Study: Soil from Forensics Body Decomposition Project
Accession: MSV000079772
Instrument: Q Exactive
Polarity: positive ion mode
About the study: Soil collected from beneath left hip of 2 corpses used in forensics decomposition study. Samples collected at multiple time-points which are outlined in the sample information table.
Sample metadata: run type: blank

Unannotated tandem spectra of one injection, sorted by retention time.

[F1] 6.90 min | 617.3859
[171.1488,3%]
[172.2059,7%]
[197.0145,2%]
[213.0060,5%]
[214.0094,1%]
[214.9854,3%]
[216.9859,1%]
[229.0012,17%]
[230.0016,4%]
[230.9817,1%]
[231.0021,3%]
[232.9998,2%]
[247.0119,6%]
[248.0148,1%]
[281.1058,3%]
[282.1121,2%]
[297.1048,2%]
[617.3872,100%]

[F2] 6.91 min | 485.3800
[122.9619,3%]
[151.0241,2%]
[153.0034,4%]
[155.0189,9%]
[167.0188,13%]
[168.0187,2%]
[169.0346,14%]
[171.0137,32%]
[172.0134,4%]
[183.0500,2%]
[185.0294,81%]
[186.0295,12%]
[187.0253,3%]
[221.1024,3%]
[251.1123,2%]
[305.1647,5%]
[485.3840,100%]

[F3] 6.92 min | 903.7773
[200.9796,11%]
[253.0471,2%]
[267.0630,3%]
[285.0731,3%]
[453.2611,2%]
[505.3284,3%]
[521.2844,4%]
[521.3602,100%]
[522.3624,42%]
[523.3569,9%]
[703.5632,2%]

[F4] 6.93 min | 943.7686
[104.9715,4%]
[287.1743,16%]
[288.1778,2%]
[469.3777,100%]
[470.3810,27%]
[497.3813,8%]
[498.3830,3%]

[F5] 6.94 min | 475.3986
[85.1024,8%]
[89.0602,21%]
[113.0001,100%]
[133.0859,13%]
[151.0976,3%]
[153.0051,8%]
[155.0190,12%]
[171.0137,69%]
[172.0140,14%]
[173.0126,3%]
[177.1142,3%]
[200.2372,20%]
[223.1218,3%]
[239.1131,13%]
[240.1171,3%]
[391.3138,8%]
[447.3518,3%]
[459.2849,2%]

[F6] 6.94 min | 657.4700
[81.0712,2%]
[95.0871,3%]
[97.1025,2%]
[109.1029,2%]
[153.0035,2%]
[155.0211,3%]
[157.0179,2%]
[171.0138,20%]
[172.0164,6%]
[173.0130,9%]
[200.2375,3%]
[407.3020,3%]
[408.3014,4%]
[409.3009,3%]
[573.3916,2%]
[638.5432,3%]
[639.5461,5%]
[657.4691,100%]

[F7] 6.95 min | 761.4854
[91.0588,2%]
[142.9933,1%]
[223.0661,1%]
[225.0455,1%]
[285.0113,1%]
[299.0666,2%]
[301.0638,1%]
[355.0746,2%]
[356.0742,1%]
[371.1068,1%]
[396.2806,1%]
[529.9408,1%]
[695.5494,2%]
[761.4832,100%]

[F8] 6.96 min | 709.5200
[303.2321,1%]
[379.2280,2%]
[379.3207,1%]
[455.2993,3%]
[469.3200,1%]
[483.3364,1%]
[511.3381,2%]
[525.3536,2%]
[609.4757,1%]
[623.4869,1%]
[641.4915,1%]
[642.4788,1%]
[691.5026,5%]
[691.6127,2%]
[692.5261,3%]
[692.6257,1%]
[693.5242,4%]
[709.5198,100%]

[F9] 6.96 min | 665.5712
[153.0030,9%]
[155.0189,19%]
[171.0138,100%]
[172.0134,5%]
[200.2372,19%]
[201.2421,4%]
[203.0284,3%]
[219.1752,3%]
[259.0908,3%]
[311.2941,7%]
[389.2935,3%]
[391.3058,18%]
[392.3107,3%]
[407.3046,4%]
[643.5879,12%]
[644.5928,3%]
[665.5756,89%]

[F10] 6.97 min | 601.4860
[197.0116,16%]
[198.9912,11%]
[213.0063,31%]
[214.0064,6%]
[214.9856,43%]
[215.9857,8%]
[229.0012,100%]
[230.0013,18%]
[230.9802,7%]
[232.9962,22%]
[247.0116,32%]
[248.0119,6%]
[248.9909,8%]
[267.0900,10%]
[281.1051,12%]
[283.0818,6%]
[297.0999,7%]
[601.4859,73%]

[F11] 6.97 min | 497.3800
[137.0083,2%]
[153.0032,15%]
[155.0188,20%]
[171.0137,100%]
[172.0136,6%]
[221.1019,4%]
[223.1177,5%]
[239.1126,19%]
[391.3053,10%]
[475.3993,20%]
[476.4017,5%]
[497.3810,13%]

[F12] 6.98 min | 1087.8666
[287.1765,2%]
[469.3781,21%]
[470.3824,5%]
[641.3309,3%]
[641.4780,100%]
[642.4803,56%]
[643.4798,11%]

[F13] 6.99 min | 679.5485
[200.2397,1%]
[679.5480,100%]

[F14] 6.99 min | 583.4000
[89.0609,1%]
[108.9366,1%]
[133.0875,1%]
[171.0155,1%]
[200.2390,1%]
[225.0453,1%]
[270.3195,3%]
[371.1195,1%]
[561.3893,1%]
[583.3995,100%]

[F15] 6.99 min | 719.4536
[83.0866,1%]
[91.0585,2%]
[94.8689,1%]
[147.1201,6%]
[171.0157,1%]
[270.3198,4%]
[271.3188,6%]
[272.2620,1%]
[272.3258,2%]
[521.3691,5%]
[719.4553,100%]

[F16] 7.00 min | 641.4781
[153.0051,1%]
[155.0210,1%]
[171.0137,5%]
[172.0163,1%]
[173.0133,1%]
[213.0068,1%]
[214.9859,2%]
[229.0013,5%]
[232.9996,1%]
[247.0123,1%]
[254.9626,3%]
[256.9824,1%]
[268.9781,3%]
[270.9984,1%]
[272.9780,1%]
[274.9933,1%]
[601.4857,3%]
[641.4783,100%]

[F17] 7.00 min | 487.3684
[82.9898,100%]
[85.1017,40%]
[99.1174,5%]
[113.1339,3%]
[122.9619,27%]
[127.1497,3%]
[155.0189,5%]
[167.0212,4%]
[169.0372,6%]
[171.0139,22%]
[172.0165,8%]
[173.0135,9%]
[185.0295,35%]
[186.0329,20%]
[187.0296,19%]
[305.1651,25%]
[306.1735,4%]
[447.3474,5%]

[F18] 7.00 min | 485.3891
[122.9621,4%]
[151.0240,2%]
[153.0034,5%]
[155.0190,9%]
[167.0189,14%]
[168.0190,2%]
[169.0346,13%]
[170.0345,2%]
[171.0138,35%]
[172.0135,4%]
[183.0502,3%]
[185.0296,80%]
[186.0299,10%]
[187.0254,3%]
[221.1026,2%]
[251.1120,2%]
[305.1646,7%]
[485.3841,100%]

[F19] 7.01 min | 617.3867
[171.1517,4%]
[172.2057,7%]
[197.0146,4%]
[198.9935,1%]
[213.0062,6%]
[214.0095,1%]
[214.9885,3%]
[229.0014,22%]
[230.0014,5%]
[231.0004,2%]
[232.9989,1%]
[247.0119,7%]
[248.0142,2%]
[281.1048,5%]
[282.1104,1%]
[297.1059,3%]
[298.1037,1%]
[617.3868,100%]

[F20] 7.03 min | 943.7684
[104.9715,2%]
[287.1743,10%]
[469.3777,100%]
[470.3810,26%]
[497.3811,9%]
[498.3839,4%]

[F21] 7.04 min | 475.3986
[85.1022,3%]
[89.0602,38%]
[113.0001,100%]
[130.1607,2%]
[133.0861,16%]
[149.0249,3%]
[151.0967,19%]
[153.0054,11%]
[155.0192,16%]
[171.0139,90%]
[172.0163,8%]
[173.0126,4%]
[200.2371,28%]
[223.1206,7%]
[239.1172,15%]
[263.2237,2%]
[391.3093,3%]
[459.2873,3%]

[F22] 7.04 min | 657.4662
[81.0711,2%]
[83.0869,2%]
[95.0860,3%]
[109.1024,2%]
[153.0033,3%]
[155.0211,4%]
[157.0177,2%]
[171.0138,20%]
[172.0166,7%]
[173.0131,9%]
[200.2401,2%]
[407.3082,2%]
[408.3019,3%]
[409.3061,2%]
[573.3901,2%]
[638.5402,3%]
[639.5443,3%]
[657.4695,100%]

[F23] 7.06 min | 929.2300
[91.0578,30%]
[167.0553,9%]
[285.0142,8%]
[287.0069,10%]
[299.0668,9%]
[300.0619,7%]
[301.0589,12%]
[355.0692,10%]
[356.0698,11%]
[357.0677,20%]
[358.0681,11%]
[359.0330,7%]
[361.0259,13%]
[362.0255,7%]
[431.0868,7%]
[469.3781,10%]
[483.3931,11%]
[929.2244,100%]

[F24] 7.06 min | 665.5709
[153.0054,10%]
[155.0190,16%]
[170.9931,3%]
[171.0138,93%]
[172.0139,5%]
[200.2372,22%]
[201.2439,5%]
[311.2994,6%]
[389.2983,3%]
[391.3055,16%]
[392.3154,3%]
[407.3075,3%]
[643.5876,14%]
[644.6022,3%]
[665.5731,100%]

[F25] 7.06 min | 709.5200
[188.0302,1%]
[303.2349,1%]
[379.2293,2%]
[379.3180,1%]
[455.2979,3%]
[483.3354,1%]
[511.3365,1%]
[512.3372,1%]
[525.3536,2%]
[526.3444,1%]
[567.4003,1%]
[641.4870,1%]
[691.5056,6%]
[691.6282,2%]
[692.5058,3%]
[692.6242,1%]
[693.5252,3%]
[709.5199,100%]

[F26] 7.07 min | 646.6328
[200.2371,100%]
[201.2404,15%]

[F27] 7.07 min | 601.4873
[197.0116,19%]
[198.9909,10%]
[213.0063,30%]
[214.9857,41%]
[215.9858,6%]
[229.0013,100%]
[230.0013,18%]
[230.9801,7%]
[230.9992,6%]
[232.9961,23%]
[247.0118,36%]
[248.0120,6%]
[248.9896,9%]
[267.0898,9%]
[281.1055,11%]
[283.0836,7%]
[297.1002,6%]
[601.4854,61%]

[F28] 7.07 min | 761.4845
[695.5551,2%]
[761.4833,100%]

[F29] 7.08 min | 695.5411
[677.5334,1%]
[678.5356,1%]
[695.5415,100%]

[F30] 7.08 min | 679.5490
[200.2396,1%]
[679.5480,100%]

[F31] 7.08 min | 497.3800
[137.0082,3%]
[153.0032,15%]
[155.0188,20%]
[171.0137,100%]
[172.0134,6%]
[221.1018,3%]
[223.1178,5%]
[239.1125,17%]
[391.3052,9%]
[475.3991,17%]
[476.4018,5%]
[497.3811,13%]

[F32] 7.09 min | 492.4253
[82.9898,6%]
[88.9988,2%]
[153.0032,13%]
[155.0189,21%]
[170.9938,3%]
[171.0138,100%]
[172.0163,12%]
[173.0136,4%]
[221.1055,3%]
[223.1215,6%]
[239.1127,21%]
[240.1176,4%]
[391.3051,9%]
[392.3159,4%]
[453.4112,3%]
[475.3994,45%]
[476.4014,24%]
[477.4109,7%]

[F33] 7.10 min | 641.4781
[155.0187,1%]
[171.0137,4%]
[172.0161,1%]
[173.0130,1%]
[213.0093,1%]
[214.9856,2%]
[229.0012,3%]
[232.9964,1%]
[247.0118,1%]
[254.9623,3%]
[256.9785,1%]
[268.9779,2%]
[270.9937,1%]
[272.9727,1%]
[591.3703,1%]
[601.4845,3%]
[602.4906,1%]
[641.4780,100%]

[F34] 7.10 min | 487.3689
[82.9898,100%]
[85.1017,22%]
[122.9619,37%]
[155.0210,7%]
[167.0188,9%]
[168.0220,4%]
[169.0371,10%]
[170.0379,4%]
[171.0163,27%]
[171.0339,5%]
[172.0165,12%]
[173.0133,16%]
[185.0294,62%]
[186.0329,31%]
[187.0294,36%]
[305.1650,51%]
[306.1680,11%]
[447.3592,5%]

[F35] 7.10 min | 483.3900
[85.1017,2%]
[104.9715,4%]
[151.0237,3%]
[153.0032,7%]
[155.0188,10%]
[167.0189,17%]
[169.0345,17%]
[171.0137,41%]
[183.0498,3%]
[185.0295,100%]
[221.1015,5%]
[233.1013,2%]
[251.1117,2%]
[287.1744,7%]
[301.1902,4%]
[483.3931,40%]

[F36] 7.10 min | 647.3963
[200.2371,100%]
[201.2404,24%]
[647.3975,25%]

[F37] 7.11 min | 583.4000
[81.9518,1%]
[89.0607,1%]
[171.0150,1%]
[200.2199,1%]
[200.2390,1%]
[229.0046,1%]
[270.3201,3%]
[338.7459,1%]
[383.1437,1%]
[561.3934,1%]
[583.3995,100%]

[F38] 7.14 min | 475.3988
[89.0603,19%]
[95.0867,3%]
[113.0001,54%]
[133.0859,19%]
[153.0053,10%]
[155.0188,18%]
[171.0138,100%]
[172.0165,12%]
[173.0129,7%]
[177.1137,3%]
[200.2373,41%]
[201.2430,6%]
[223.1196,3%]
[227.2038,4%]
[239.1131,20%]
[240.1174,4%]
[391.3116,7%]
[407.3081,2%]

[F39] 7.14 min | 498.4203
[137.0082,2%]
[153.0032,15%]
[155.0188,21%]
[156.0186,2%]
[171.0137,100%]
[172.0134,12%]
[173.0107,4%]
[221.1021,3%]
[223.1177,5%]
[239.1125,18%]
[240.1138,4%]
[391.3052,9%]
[392.3078,4%]
[475.3992,17%]
[476.4017,9%]
[477.4002,2%]

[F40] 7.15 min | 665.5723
[153.0055,9%]
[155.0189,17%]
[170.9936,3%]
[171.0138,84%]
[172.0166,4%]
[200.2371,16%]
[201.2435,5%]
[311.3001,4%]
[389.2974,3%]
[391.3051,16%]
[392.3155,2%]
[407.3072,3%]
[643.5865,14%]
[644.6014,3%]
[665.5729,100%]

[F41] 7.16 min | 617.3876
[172.2078,1%]
[197.0113,2%]
[198.0133,1%]
[213.0066,4%]
[214.0103,2%]
[214.9890,2%]
[215.9865,1%]
[229.0013,14%]
[230.0017,3%]
[231.0019,2%]
[232.9995,2%]
[247.0120,4%]
[281.1051,3%]
[282.1103,1%]
[297.1053,2%]
[298.1066,1%]
[449.3004,1%]
[617.3872,100%]

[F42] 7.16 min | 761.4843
[695.5468,2%]
[761.4835,100%]

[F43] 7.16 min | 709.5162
[188.0314,1%]
[303.2336,1%]
[379.2279,3%]
[379.3214,1%]
[455.2978,3%]
[469.3250,1%]
[483.3378,1%]
[511.3381,2%]
[525.3524,2%]
[526.3501,1%]
[567.4018,1%]
[623.4917,2%]
[691.5233,6%]
[691.6318,2%]
[692.5064,4%]
[692.6158,2%]
[693.5213,4%]
[709.5195,100%]

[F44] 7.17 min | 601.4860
[197.0117,15%]
[198.9911,11%]
[213.0064,31%]
[214.0068,5%]
[214.9855,41%]
[215.9856,7%]
[229.0013,100%]
[230.0013,17%]
[230.9801,8%]
[230.9995,5%]
[232.9961,23%]
[247.0117,32%]
[248.9903,9%]
[267.0894,10%]
[281.1053,11%]
[283.0832,6%]
[297.1002,5%]
[601.4862,62%]

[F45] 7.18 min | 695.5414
[677.5317,2%]
[678.5356,1%]
[695.5416,100%]

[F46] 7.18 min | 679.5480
[678.5375,2%]
[679.5479,100%]

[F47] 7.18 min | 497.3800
[137.0082,2%]
[153.0032,15%]
[155.0188,20%]
[171.0137,100%]
[172.0133,6%]
[221.1019,4%]
[223.1176,6%]
[239.1125,22%]
[240.1138,2%]
[391.3052,12%]
[392.3075,3%]
[407.3001,3%]
[475.3991,27%]
[476.4015,7%]
[497.3809,16%]

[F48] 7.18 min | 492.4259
[153.0053,13%]
[155.0189,19%]
[171.0137,100%]
[172.0164,12%]
[173.0135,4%]
[221.1019,3%]
[223.1213,4%]
[239.1126,17%]
[240.1143,3%]
[391.3049,7%]
[392.3075,3%]
[475.3992,29%]
[476.4012,15%]
[477.3999,5%]

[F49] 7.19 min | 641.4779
[155.0210,1%]
[171.0138,3%]
[172.0140,1%]
[213.0093,1%]
[214.9889,1%]
[229.0010,2%]
[232.9994,1%]
[247.0160,1%]
[254.9666,2%]
[268.9782,2%]
[270.9983,1%]
[272.9774,1%]
[274.9931,1%]
[601.4844,2%]
[602.5004,1%]
[641.4780,100%]

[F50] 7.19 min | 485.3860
[122.9620,3%]
[153.0031,7%]
[155.0189,11%]
[167.0188,16%]
[169.0345,16%]
[171.0138,45%]
[172.0136,4%]
[183.0501,3%]
[185.0295,100%]
[186.0297,13%]
[187.0255,4%]
[221.1023,3%]
[251.1126,2%]
[305.1646,5%]
[485.3839,93%]

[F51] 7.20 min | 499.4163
[137.0082,2%]
[153.0033,15%]
[154.0029,3%]
[155.0189,20%]
[156.0184,5%]
[157.0159,3%]
[171.0138,100%]
[172.0135,24%]
[173.0101,16%]
[223.1180,4%]
[239.1126,14%]
[240.1140,6%]
[241.1096,3%]
[391.3054,6%]
[392.3076,6%]
[475.3994,9%]
[476.4018,12%]
[477.4008,5%]

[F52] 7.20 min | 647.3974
[200.2371,100%]
[201.2405,22%]
[647.3983,55%]

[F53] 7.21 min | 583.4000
[89.0608,1%]
[171.0157,1%]
[175.0172,1%]
[270.3203,4%]
[323.1807,1%]
[331.0089,1%]
[528.0280,1%]
[561.3905,1%]
[583.3997,100%]

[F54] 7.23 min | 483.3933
[104.9714,4%]
[153.0034,6%]
[155.0189,9%]
[167.0188,16%]
[169.0345,16%]
[171.0137,40%]
[183.0500,3%]
[185.0294,100%]
[221.1020,3%]
[251.1124,2%]
[287.1738,6%]
[301.1896,5%]
[483.3935,38%]

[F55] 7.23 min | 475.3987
[89.0611,21%]
[113.0000,32%]
[133.0875,13%]
[153.0036,16%]
[155.0078,4%]
[155.0189,20%]
[171.0138,100%]
[172.0162,14%]
[172.9964,3%]
[173.0116,4%]
[200.2372,46%]
[201.2432,6%]
[239.1131,17%]
[240.1176,3%]
[242.2868,3%]
[391.3057,12%]
[435.3035,3%]
[459.2877,4%]

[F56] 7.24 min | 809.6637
[78.9057,1%]
[213.0092,1%]
[214.9881,1%]
[220.1981,1%]
[229.0013,4%]
[232.9983,1%]
[247.0141,1%]
[248.9931,1%]
[254.9643,1%]
[270.3150,4%]
[271.3214,1%]
[747.5326,1%]
[765.5540,1%]
[769.5580,1%]
[769.6955,4%]
[770.6871,1%]
[809.6667,100%]

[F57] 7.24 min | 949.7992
[153.0033,11%]
[155.0188,19%]
[171.0138,100%]
[172.0163,9%]
[213.0066,4%]
[214.9859,6%]
[223.1179,5%]
[229.0013,13%]
[239.1127,19%]
[247.0119,4%]
[254.9631,3%]
[391.3053,9%]
[475.3994,50%]
[476.4019,20%]
[601.4856,10%]
[602.4868,6%]
[769.6729,9%]
[770.6767,7%]

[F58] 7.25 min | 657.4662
[81.0704,2%]
[83.0868,2%]
[95.0173,1%]
[95.0869,3%]
[109.1028,2%]
[153.0035,3%]
[155.0188,3%]
[157.0155,2%]
[171.0138,22%]
[172.0166,6%]
[173.0130,9%]
[407.2994,3%]
[408.3031,3%]
[409.2982,2%]
[638.5469,3%]
[639.5432,3%]
[640.5572,1%]
[657.4697,100%]

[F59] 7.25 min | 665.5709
[153.0032,11%]
[155.0189,21%]
[171.0138,100%]
[172.0140,6%]
[200.2371,8%]
[201.2405,2%]
[311.2935,4%]
[389.2925,2%]
[391.3050,19%]
[392.3091,2%]
[407.2997,4%]
[643.5873,17%]
[644.5931,4%]
[665.5725,87%]

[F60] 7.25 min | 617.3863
[197.0115,2%]
[213.0063,4%]
[214.0097,1%]
[214.9886,2%]
[229.0011,11%]
[230.0014,3%]
[230.9983,2%]
[232.9995,1%]
[247.0116,3%]
[248.0164,1%]
[281.1062,3%]
[282.1107,1%]
[297.0998,2%]
[449.3012,1%]
[617.3871,100%]

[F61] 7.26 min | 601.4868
[197.0117,16%]
[198.9908,12%]
[213.0063,29%]
[214.0062,6%]
[214.9855,43%]
[215.9855,8%]
[229.0012,100%]
[230.0013,19%]
[230.9801,8%]
[232.9961,22%]
[247.0116,32%]
[248.0118,6%]
[248.9896,10%]
[267.0893,9%]
[281.1051,9%]
[283.0837,6%]
[297.0999,6%]
[601.4849,46%]

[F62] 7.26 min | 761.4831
[695.5602,1%]
[761.4835,100%]

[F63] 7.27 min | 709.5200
[171.0156,1%]
[188.0316,1%]
[303.2336,2%]
[379.2272,3%]
[379.3202,1%]
[455.2994,3%]
[483.3385,1%]
[511.3278,1%]
[525.3500,3%]
[539.3607,1%]
[623.4914,1%]
[641.4877,1%]
[691.5022,5%]
[691.6277,2%]
[692.5060,4%]
[692.6164,2%]
[693.5186,4%]
[709.5194,100%]

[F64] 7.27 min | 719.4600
[91.0588,5%]
[93.0376,1%]
[114.9348,1%]
[133.1056,1%]
[147.1198,8%]
[171.0158,1%]
[189.1667,1%]
[217.1996,1%]
[270.3191,1%]
[406.2573,1%]
[442.3779,1%]
[570.0433,1%]
[685.4478,1%]
[719.4542,100%]

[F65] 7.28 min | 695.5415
[677.5305,1%]
[678.5331,1%]
[695.5417,100%]

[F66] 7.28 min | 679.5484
[200.2402,1%]
[679.5479,100%]

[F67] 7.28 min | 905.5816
[200.9829,8%]
[285.0788,5%]
[506.3383,2%]
[521.3599,51%]
[522.3627,89%]
[523.3616,52%]
[524.3600,11%]
[704.5795,5%]
[905.5817,100%]

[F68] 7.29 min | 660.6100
[153.0053,15%]
[155.0188,19%]
[156.0210,3%]
[170.9931,3%]
[171.0138,100%]
[172.0164,9%]
[173.0134,4%]
[200.2116,3%]
[200.2371,90%]
[201.2404,13%]
[389.2986,2%]
[391.3054,24%]
[392.3073,7%]
[407.3021,5%]
[625.5934,2%]
[643.5869,34%]
[644.5892,24%]
[645.5900,5%]

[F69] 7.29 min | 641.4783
[155.0212,1%]
[171.0139,4%]
[172.0139,1%]
[173.0133,1%]
[213.0092,1%]
[214.9856,1%]
[229.0013,3%]
[232.9993,1%]
[254.9621,2%]
[256.9789,1%]
[268.9784,2%]
[270.9988,1%]
[274.9924,1%]
[433.3070,1%]
[591.3828,1%]
[601.4850,2%]
[602.4877,1%]
[641.4781,100%]

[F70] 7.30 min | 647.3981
[200.2371,82%]
[201.2404,18%]
[557.3806,3%]
[647.3975,100%]

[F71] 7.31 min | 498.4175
[137.0082,2%]
[153.0032,15%]
[155.0188,21%]
[156.0185,2%]
[171.0137,100%]
[172.0135,12%]
[173.0107,4%]
[221.1019,2%]
[223.1178,4%]
[239.1125,14%]
[240.1137,3%]
[391.3052,6%]
[392.3075,3%]
[475.3992,11%]
[476.4016,6%]

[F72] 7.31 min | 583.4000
[75.8743,1%]
[89.0604,2%]
[95.0871,1%]
[130.1602,1%]
[171.0149,1%]
[175.0177,8%]
[200.2401,1%]
[270.3156,7%]
[271.3209,1%]
[312.2677,1%]
[561.3851,1%]
[583.3991,100%]

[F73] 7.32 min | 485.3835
[153.0033,5%]
[155.0189,8%]
[167.0188,13%]
[169.0345,12%]
[171.0138,34%]
[172.0138,3%]
[183.0501,3%]
[185.0295,81%]
[186.0294,11%]
[187.0250,3%]
[221.1024,3%]
[251.1123,2%]
[485.3838,100%]

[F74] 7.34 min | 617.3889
[171.0156,1%]
[197.0143,2%]
[213.0096,4%]
[214.0103,1%]
[214.9887,2%]
[229.0011,14%]
[230.0049,3%]
[230.9981,2%]
[232.9990,1%]
[247.0118,5%]
[248.0138,1%]
[281.1052,4%]
[297.0995,2%]
[449.2978,1%]
[617.3872,100%]
